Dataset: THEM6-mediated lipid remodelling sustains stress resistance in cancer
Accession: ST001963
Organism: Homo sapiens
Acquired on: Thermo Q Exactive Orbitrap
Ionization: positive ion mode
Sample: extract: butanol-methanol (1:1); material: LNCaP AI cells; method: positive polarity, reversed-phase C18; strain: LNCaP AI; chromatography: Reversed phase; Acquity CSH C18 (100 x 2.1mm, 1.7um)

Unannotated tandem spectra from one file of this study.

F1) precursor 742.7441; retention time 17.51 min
idx;m/e;Rel. Int.
1;59.0496;6
2;78.0273;6
3;90.0900;4
4;198.9485;6
5;408.8205;6
6;510.7703;34
7;525.9858;5
8;528.7781;100
9;546.7872;41

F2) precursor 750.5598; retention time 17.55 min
idx;m/e;Rel. Int.
1;88.1122;100

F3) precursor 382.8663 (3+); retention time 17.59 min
idx;m/e;Rel. Int.
1;142.9482;9
2;164.9301;66
3;244.8965;6
4;262.9069;18
5;266.8783;44
6;284.8889;100
7;346.8426;4
8;364.8546;6

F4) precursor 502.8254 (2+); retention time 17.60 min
idx;m/e;Rel. Int.
1;88.1122;23
2;91.3673;6
3;164.9299;26
4;266.8783;18
5;284.8889;58
6;306.8697;12
7;368.8268;22
8;386.8372;100
9;404.8478;74

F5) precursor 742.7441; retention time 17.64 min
idx;m/e;Rel. Int.
1;210.1500;7
2;376.2470;6
3;390.1575;7
4;404.8500;6
5;426.8295;7
6;510.7668;32
7;528.7781;100
8;546.7926;55
9;689.4826;7

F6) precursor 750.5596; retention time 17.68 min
idx;m/e;Rel. Int.
1;88.1122;100

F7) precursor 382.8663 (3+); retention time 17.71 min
idx;m/e;Rel. Int.
1;142.9483;10
2;164.9302;70
3;244.8967;7
4;262.9070;20
5;266.8784;45
6;284.8890;100
7;346.8452;4
8;364.8545;4

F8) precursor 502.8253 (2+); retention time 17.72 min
idx;m/e;Rel. Int.
1;88.1122;23
2;91.3676;5
3;164.9301;24
4;266.8780;20
5;284.8889;56
6;306.8708;11
7;368.8264;23
8;386.8372;100
9;404.8478;73

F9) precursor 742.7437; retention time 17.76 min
idx;m/e;Rel. Int.
1;59.0493;7
2;350.3049;6
3;374.8053;6
4;423.1711;6
5;426.8281;9
6;444.7066;6
7;448.8134;8
8;510.7668;33
9;528.7790;100
10;546.7897;83

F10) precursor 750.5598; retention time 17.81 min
idx;m/e;Rel. Int.
1;88.1122;100
2;91.3747;10

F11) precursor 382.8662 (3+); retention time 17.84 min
idx;m/e;Rel. Int.
1;142.9481;9
2;164.9301;66
3;244.8965;8
4;262.9068;17
5;266.8784;44
6;284.8890;100
7;346.8445;4
8;364.8554;5
9;382.8652;4

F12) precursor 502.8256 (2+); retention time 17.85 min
idx;m/e;Rel. Int.
1;88.1122;19
2;164.9299;22
3;266.8784;17
4;284.8887;54
5;306.8712;14
6;368.8260;23
7;386.8372;100
8;404.8480;77

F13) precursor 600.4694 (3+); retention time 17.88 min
idx;m/e;Rel. Int.
1;133.0860;27
2;164.9304;5
3;177.1119;14
4;284.8894;6
5;382.8671;4
6;386.8380;35
7;404.8479;100
8;415.2545;52
9;532.3511;3
10;600.4737;16
11;924.7756;3
12;1650.7710;4

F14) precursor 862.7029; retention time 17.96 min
idx;m/e;Rel. Int.
1;93.0888;20
2;264.2145;20
3;550.7591;79
4;568.7684;100
5;630.7280;33
6;648.7404;44
7;666.7419;33

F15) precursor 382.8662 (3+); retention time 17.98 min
idx;m/e;Rel. Int.
1;142.9482;8
2;164.9301;67
3;244.8962;7
4;262.9068;17
5;266.8783;43
6;284.8889;100
7;346.8447;5
8;364.8543;5

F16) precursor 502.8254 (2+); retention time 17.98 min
idx;m/e;Rel. Int.
1;88.1122;23
2;164.9300;25
3;266.8780;21
4;284.8886;52
5;288.8611;5
6;306.8710;12
7;368.8264;28
8;382.8671;3
9;386.8373;100
10;404.8480;80

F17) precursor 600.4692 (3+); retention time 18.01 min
idx;m/e;Rel. Int.
1;133.0861;19
2;177.1124;9
3;284.8892;12
4;386.8371;31
5;404.8477;100
6;415.2531;38
7;600.4708;9
8;1166.6592;3
9;1578.0546;3

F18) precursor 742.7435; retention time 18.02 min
idx;m/e;Rel. Int.
1;59.0496;3
2;103.9478;3
3;145.9978;4
4;408.8163;7
5;426.8310;14
6;448.8126;5
7;492.7554;4
8;510.7657;39
9;528.7782;100
10;546.7875;58
11;615.4104;4

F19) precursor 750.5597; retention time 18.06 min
idx;m/e;Rel. Int.
1;59.0494;5
2;88.1121;100
3;118.9265;4
4;346.9847;5
5;357.3361;4
6;393.6558;5
7;398.0212;5
8;450.0176;4

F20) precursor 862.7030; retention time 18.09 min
idx;m/e;Rel. Int.
1;185.2157;16
2;303.7008;15
3;492.3389;16
4;493.8484;13
5;532.7502;22
6;550.7591;87
7;568.7686;100
8;648.7347;19
9;659.0057;18
10;690.9321;16
11;744.4118;15
12;785.4592;14

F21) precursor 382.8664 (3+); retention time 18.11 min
idx;m/e;Rel. Int.
1;142.9482;9
2;164.9301;66
3;244.8962;7
4;262.9070;19
5;266.8784;41
6;284.8890;100
7;346.8442;4
8;364.8551;5
9;382.8649;3

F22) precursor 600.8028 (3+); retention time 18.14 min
idx;m/e;Rel. Int.
1;133.0857;8
2;177.1122;3
3;284.8887;9
4;386.8371;30
5;404.8477;100
6;415.2547;20
7;502.8253;3

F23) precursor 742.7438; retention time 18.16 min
idx;m/e;Rel. Int.
1;59.0497;4
2;65.0952;4
3;115.8639;4
4;142.9485;22
5;269.7572;4
6;408.8188;6
7;426.8294;7
8;448.8109;8
9;510.7680;41
10;528.7778;100
11;530.1352;5
12;546.7900;68
13;565.3251;4
14;624.6490;4
15;625.3892;5
16;711.6490;4

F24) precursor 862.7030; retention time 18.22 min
idx;m/e;Rel. Int.
1;84.0697;15
2;105.8920;17
3;142.9482;22
4;188.0433;18
5;189.0932;19
6;346.0359;16
7;550.7563;37
8;568.7690;100
9;648.7314;38
10;662.0978;18
11;666.7428;27

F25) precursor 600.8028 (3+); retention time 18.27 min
idx;m/e;Rel. Int.
1;133.0856;8
2;177.1122;4
3;284.8887;14
4;386.8373;33
5;404.8478;100
6;415.2561;15
7;1702.3967;3

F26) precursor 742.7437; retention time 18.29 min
idx;m/e;Rel. Int.
1;89.0498;4
2;142.9485;10
3;181.1394;4
4;242.8336;4
5;408.8197;5
6;426.8309;5
7;448.8105;6
8;510.7689;45
9;528.7781;100
10;546.7920;58

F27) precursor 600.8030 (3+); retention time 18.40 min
idx;m/e;Rel. Int.
1;133.0857;9
2;284.8898;9
3;386.8381;31
4;404.8478;100
5;415.2558;15
6;502.8246;4
7;830.8583;3
8;1351.2853;4
9;1425.4705;3

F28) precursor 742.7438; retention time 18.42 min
idx;m/e;Rel. Int.
1;140.8397;6
2;142.9484;10
3;149.9704;7
4;330.0335;6
5;426.8302;12
6;448.8123;13
7;456.7372;6
8;510.7674;57
9;528.7803;100
10;546.7868;63

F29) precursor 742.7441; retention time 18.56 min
idx;m/e;Rel. Int.
1;57.0849;7
2;60.9155;6
3;142.9491;10
4;296.9397;8
5;376.8792;9
6;492.7585;12
7;510.7654;38
8;528.7777;100
9;546.7891;68
10;608.7449;10
11;703.6296;10

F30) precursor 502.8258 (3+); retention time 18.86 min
idx;m/e;Rel. Int.
1;164.9304;20
2;266.8791;19
3;284.8896;54
4;306.8715;6
5;368.8273;23
6;386.8375;100
7;404.8482;81
8;417.8290;3

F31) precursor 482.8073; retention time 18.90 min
idx;m/e;Rel. Int.
1;366.8178;23
2;384.8300;100
3;402.8391;4
4;482.8073;4

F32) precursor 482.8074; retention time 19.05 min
idx;m/e;Rel. Int.
1;366.8183;22
2;384.8296;100
3;402.8368;3
